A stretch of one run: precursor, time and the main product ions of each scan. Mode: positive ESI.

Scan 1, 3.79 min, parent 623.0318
540.007 999
623.034 914
477.989 416
558.017 343
475.993 251
455.989 242
393.971 209
413.977 152
415.973 150
331.954 136
541.008 121
351.961 99
457.986 86
289.945 80

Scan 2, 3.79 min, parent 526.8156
229.154 999
183.151 152
230.154 114
342.234 88
211.145 73
441.759 47
171.114 42
410.252 42
393.217 32
523.331 31
155.083 31
114.073 30
143.123 28
467.262 28

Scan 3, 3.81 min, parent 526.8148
229.156 999
211.146 366
183.148 254
230.159 167
342.238 147
171.117 124
184.073 98
476.234 94
273.190 84
213.161 72
114.068 72
342.205 67
351.221 64
169.137 63

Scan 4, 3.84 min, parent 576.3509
229.155 999
185.165 648
213.161 249
230.158 121
186.163 76
155.083 67
270.176 58
410.251 49
183.150 40
413.237 39
254.155 37
209.098 37
393.226 32
574.237 32

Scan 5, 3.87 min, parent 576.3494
229.155 999
185.165 529
213.161 205
574.249 113
410.257 102
183.153 91
230.156 86
155.088 73
576.342 59
197.123 52
530.287 51
574.160 49
393.214 47
230.094 46

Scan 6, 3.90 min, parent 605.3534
130.087 999
229.152 971
243.170 528
131.088 121
244.177 111
230.160 105
271.165 95
328.184 72
155.084 68
169.136 65
467.233 62
112.084 51
104.117 50
184.075 47

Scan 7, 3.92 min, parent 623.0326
540.004 999
623.030 960
477.989 388
558.021 351
393.970 281
475.994 242
455.984 196
415.973 180
413.974 178
331.954 129
351.961 128
541.008 113
169.136 105
457.983 84

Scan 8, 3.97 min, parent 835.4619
229.154 999
293.113 637
422.155 500
265.118 325
731.356 282
197.129 242
835.453 237
169.133 210
624.883 207
618.269 205
686.404 176
230.160 174
136.079 170
310.213 167

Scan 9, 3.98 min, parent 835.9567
229.154 999
293.113 486
422.153 400
265.117 300
169.135 290
136.078 223
835.955 212
197.130 210
731.367 206
618.280 167
624.883 151
230.158 142
310.211 133
590.273 100

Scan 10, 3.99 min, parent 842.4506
229.155 999
230.160 138
220.060 102
686.395 99
530.298 77
416.180 68
452.208 57
434.194 45
280.169 43
478.271 42
393.253 42
421.241 41
192.060 39
416.137 38

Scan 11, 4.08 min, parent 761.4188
229.154 999
230.162 214
416.180 109
388.180 83
184.077 82
434.195 79
317.110 77
393.255 74
586.291 74
280.164 67
393.225 67
155.084 66
192.067 65
308.153 63

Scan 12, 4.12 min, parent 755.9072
755.910 999
229.155 776
437.201 420
409.200 258
169.132 216
338.132 206
197.129 127
550.289 124
699.365 85
686.411 78
607.308 78
410.214 75
230.160 70
339.134 70

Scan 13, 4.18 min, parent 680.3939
229.155 999
393.252 180
230.160 163
209.090 132
280.161 120
421.241 111
478.268 80
479.267 73
308.158 49
229.103 42
479.223 42
654.393 39
213.149 38
376.227 37

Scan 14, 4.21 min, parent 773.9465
462.265 999
480.276 442
463.269 301
498.287 284
337.251 158
481.280 130
516.298 105
499.290 84
464.267 84
482.279 38
338.255 38
517.302 33
319.241 27
500.288 26

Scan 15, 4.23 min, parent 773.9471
462.265 999
480.276 496
498.287 306
463.269 288
337.251 174
481.279 157
516.297 110
499.289 89
464.267 87
338.254 52
482.278 47
517.301 34
319.240 29
500.288 28

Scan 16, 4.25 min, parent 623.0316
540.005 999
623.030 952
477.989 383
558.017 365
475.993 229
455.987 225
393.970 224
413.976 157
415.972 156
331.952 127
541.008 124
351.961 97
289.942 87
457.987 69

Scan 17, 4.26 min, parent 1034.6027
462.266 999
480.276 554
498.286 322
463.269 311
481.279 181
337.251 135
516.298 117
499.290 109
464.267 103
1031.597 61
482.277 60
338.254 41
517.301 40
1032.601 39

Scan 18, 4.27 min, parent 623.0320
540.006 999
623.032 957
477.989 403
558.016 349
475.993 238
393.970 229
455.988 192
413.977 157
415.973 146
541.010 127
331.953 116
351.960 89
289.943 68
395.967 52

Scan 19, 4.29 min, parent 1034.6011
462.265 999
480.276 575
498.287 318
463.269 309
481.279 194
337.251 147
516.297 118
499.289 96
464.266 92
482.276 56
1031.599 43
338.255 41
517.300 37
500.286 30

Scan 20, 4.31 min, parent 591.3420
591.342 999
573.330 129
572.250 58
574.336 46
218.120 44
172.116 33
215.144 25
197.133 25
337.254 23
293.190 21
462.271 21
284.164 20
184.074 17
464.285 16

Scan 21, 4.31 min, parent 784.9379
538.278 999
462.268 914
480.280 459
498.289 316
463.269 309
539.281 300
337.249 282
520.270 221
464.272 137
499.294 130
184.076 120
481.275 114
540.281 111
516.286 101

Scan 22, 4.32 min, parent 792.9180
462.266 999
480.277 613
538.280 402
337.255 254
538.245 245
463.268 202
481.276 196
560.269 174
500.222 120
464.267 111
520.273 105
498.283 104
516.301 102
539.288 100

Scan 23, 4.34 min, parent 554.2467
554.245 999
184.074 413
536.232 134
414.301 49
337.250 47
104.113 43
507.185 38
518.214 34
295.237 33
412.284 31
537.244 31
319.247 31
415.308 28
516.314 26

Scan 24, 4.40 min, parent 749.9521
464.280 999
465.284 340
480.276 198
482.287 104
466.280 93
339.264 88
126.026 75
462.262 69
481.271 47
483.297 45
498.286 44
337.248 43
208.065 34
201.164 34

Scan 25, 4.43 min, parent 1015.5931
518.305 999
462.266 662
442.292 363
460.306 359
478.315 253
480.276 244
519.315 231
463.273 229
443.295 220
337.252 196
496.324 195
461.308 180
520.286 124
464.268 115

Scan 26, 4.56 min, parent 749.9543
464.280 999
465.285 299
412.284 143
482.293 99
430.292 88
466.284 88
483.298 56
464.170 40
431.302 39
413.283 37
337.251 35
339.269 35
448.295 31
161.136 28

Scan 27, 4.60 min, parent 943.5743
426.262 999
444.273 694
464.281 630
427.266 297
333.221 230
351.231 208
465.284 201
445.275 183
209.133 158
482.292 79
408.251 69
352.234 63
334.225 62
466.283 54

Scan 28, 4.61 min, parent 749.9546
464.281 999
465.283 302
482.291 150
466.280 90
483.295 46
339.267 35
201.164 22
208.065 21

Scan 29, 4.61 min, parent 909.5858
412.281 999
430.295 619
337.251 364
426.261 288
413.285 225
431.298 220
354.277 132
444.273 130
464.281 129
209.134 128
333.217 101
466.317 95
448.300 93
466.292 85

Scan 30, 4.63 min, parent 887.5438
426.259 999
209.132 388
351.228 382
464.281 331
444.275 322
333.222 289
368.251 268
427.268 243
386.271 190
408.251 128
445.278 94
352.228 85
466.283 80
409.259 74

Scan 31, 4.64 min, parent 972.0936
464.280 999
482.294 378
465.287 305
444.273 301
426.263 154
483.294 130
500.309 100
445.278 95
466.292 91
412.284 80
430.296 69
432.304 67
431.299 59
467.307 59

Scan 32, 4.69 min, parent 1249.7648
464.281 999
482.292 664
999.607 519
500.304 494
1000.611 321
465.286 314
483.294 249
501.309 157
1001.616 156
466.288 111
981.602 73
522.285 71
1002.607 61
982.601 60

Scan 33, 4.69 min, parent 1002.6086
464.281 999
482.292 404
465.285 328
500.303 165
483.296 126
466.281 101
999.605 61
501.306 52
484.293 43
1000.606 39
502.303 21
467.284 21

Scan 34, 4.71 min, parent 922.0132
922.014 999
464.280 320
414.296 283
432.312 128
472.305 121
465.285 65
412.280 65
415.300 57
482.288 43
339.268 41
483.294 39
433.324 31
430.298 30
368.289 29

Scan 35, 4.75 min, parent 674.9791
414.298 999
415.302 307
432.309 234
339.267 154
433.312 67
450.319 61
321.257 50
416.305 47
340.269 43
201.165 32
161.134 32
158.084 31
175.150 28
252.161 23

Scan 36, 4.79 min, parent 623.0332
623.031 999
540.005 905
477.991 357
558.017 339
393.970 213
475.994 211
455.987 199
413.977 147
331.953 123
415.970 123
541.005 106
351.960 90
289.945 75
457.982 74

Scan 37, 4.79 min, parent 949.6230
464.282 999
465.283 314
482.292 150
466.284 131
500.302 90
464.194 57
339.266 52
414.295 50
484.291 43
501.299 40
430.289 39
412.281 38
483.296 37
488.296 30

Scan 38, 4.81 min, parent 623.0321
540.007 999
623.033 926
477.989 402
558.016 347
393.970 229
475.991 228
455.983 183
415.975 153
413.976 146
541.009 132
331.954 119
351.962 74
457.984 62
289.940 59

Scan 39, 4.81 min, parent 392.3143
161.134 999
177.133 914
159.119 844
187.148 698
121.100 681
191.145 658
175.111 608
147.120 600
356.286 597
175.146 528
189.133 492
199.150 488
163.146 483
213.167 462

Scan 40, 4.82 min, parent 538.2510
538.248 999
184.074 637
520.235 220
502.230 156
521.250 61
185.080 58
337.257 56
148.003 54
522.239 40
412.286 38
400.333 36
484.241 33
486.263 31
147.118 29

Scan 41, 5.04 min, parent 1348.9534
432.308 999
899.636 354
414.298 329
433.312 280
900.639 219
450.320 184
415.302 96
901.642 64
451.322 52
881.626 49
434.315 44
882.631 30

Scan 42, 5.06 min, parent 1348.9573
432.309 999
899.637 681
900.642 411
433.312 284
414.299 183
450.320 171
901.643 120
881.628 84
415.302 61
451.324 51
434.316 47
882.633 45
902.650 25

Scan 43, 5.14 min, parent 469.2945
414.297 999
339.270 308
454.293 300
415.298 240
337.250 231
397.270 221
412.285 212
215.181 200
351.304 199
321.258 166
147.119 152
213.164 135
158.082 134
413.306 129

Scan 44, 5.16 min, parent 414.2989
414.296 999
213.165 650
159.119 624
145.104 617
201.165 557
157.104 482
187.152 451
173.132 445
215.180 402
161.135 360
133.106 359
147.118 349
199.147 346
367.296 308

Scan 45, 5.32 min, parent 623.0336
540.007 999
623.033 924
477.990 372
558.017 338
475.994 273
393.969 228
455.985 217
413.978 170
415.970 147
541.011 140
331.953 133
351.958 94
289.947 73
478.983 66

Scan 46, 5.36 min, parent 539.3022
184.074 999
441.330 957
442.335 348
459.341 284
457.321 234
423.309 176
104.110 176
185.078 124
460.351 95
125.005 89
161.134 85
441.232 73
458.326 66
184.029 57

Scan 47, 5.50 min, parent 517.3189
184.074 999
104.111 160
463.286 147
365.319 70
185.078 68
311.256 58
146.983 58
125.003 55
464.288 45
383.329 43
457.234 37
213.162 29
159.119 27
227.179 26

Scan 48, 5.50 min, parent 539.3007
459.341 999
184.074 372
460.345 330
441.331 284
481.232 245
104.111 95
146.982 85
461.357 69
442.338 67
482.233 62
459.231 42
335.239 37
477.350 35

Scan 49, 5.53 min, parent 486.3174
486.319 999
184.074 302
484.308 297
452.280 246
128.037 170
453.283 168
468.316 147
323.270 137
466.283 127
175.120 113
126.026 112
208.066 111
215.173 98
201.156 95

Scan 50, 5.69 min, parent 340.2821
338.316 999
238.254 447
310.275 254
322.277 123
294.285 122
340.287 107
239.255 101
266.283 95
320.310 78
238.215 74
322.242 66
311.278 65
109.108 62
264.263 60

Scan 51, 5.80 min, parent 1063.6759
184.074 999
518.319 668
566.317 561
568.337 470
520.336 370
496.338 368
544.340 355
104.110 298
459.248 261
507.248 220
519.325 196
567.318 172
569.342 119
545.339 109

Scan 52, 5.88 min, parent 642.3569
339.287 999
188.093 588
340.290 267
558.317 192
206.103 188
540.305 124
220.034 83
294.069 68
152.071 66
170.083 58
140.073 56
189.096 55
122.060 43
559.320 41

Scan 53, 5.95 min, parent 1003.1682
496.336 999
518.320 443
497.339 384
184.075 239
104.111 172
519.322 163
498.345 161
522.354 145
991.673 100
508.342 58
546.340 56
510.350 53
496.218 48
459.250 46

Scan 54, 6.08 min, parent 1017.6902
522.353 999
496.337 915
184.075 510
523.356 278
104.111 258
497.342 242
1017.689 97
524.361 58
478.324 49
504.338 48
544.334 38
498.340 37
185.076 28
518.325 24

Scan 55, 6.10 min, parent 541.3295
485.263 999
104.110 285
146.983 148
339.288 109
486.262 90
184.074 55
485.135 23
504.342 21

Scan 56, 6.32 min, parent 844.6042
546.351 999
487.278 651
547.354 306
146.984 273
488.281 189
341.304 152
548.357 53
342.308 46
489.285 28
544.337 25
485.264 23

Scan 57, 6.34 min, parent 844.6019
546.350 999
487.278 754
146.984 343
547.354 302
341.302 201
488.278 199
184.074 61
342.307 57
548.361 55
489.277 42
104.110 41
544.338 35
546.226 34
164.994 30

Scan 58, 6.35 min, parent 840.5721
546.352 999
487.276 959
146.986 506
184.075 372
459.245 274
341.298 219
488.289 208
485.269 202
518.325 196
547.355 171
544.333 156
519.328 139
104.111 98
487.168 88

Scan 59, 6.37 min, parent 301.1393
190.962 999
228.981 412
184.074 299
154.940 270
172.952 250
213.974 185
271.075 174
246.995 171
210.967 145
240.100 137
230.994 129
212.238 128
216.979 125
104.112 115

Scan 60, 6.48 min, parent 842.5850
546.351 999
487.277 831
104.111 370
547.355 243
488.280 217
548.359 61
184.073 55
146.984 42
341.307 40
105.116 31
544.330 27
485.263 23
489.284 21

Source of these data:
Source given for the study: animalia
Acquired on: maXis
Preparation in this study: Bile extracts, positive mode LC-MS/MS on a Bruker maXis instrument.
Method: positive mode LC-MS/MS, maXis
Material: bile
Dataset: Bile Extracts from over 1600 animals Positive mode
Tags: Bile Acids, Animals, Bile Salts
Accession: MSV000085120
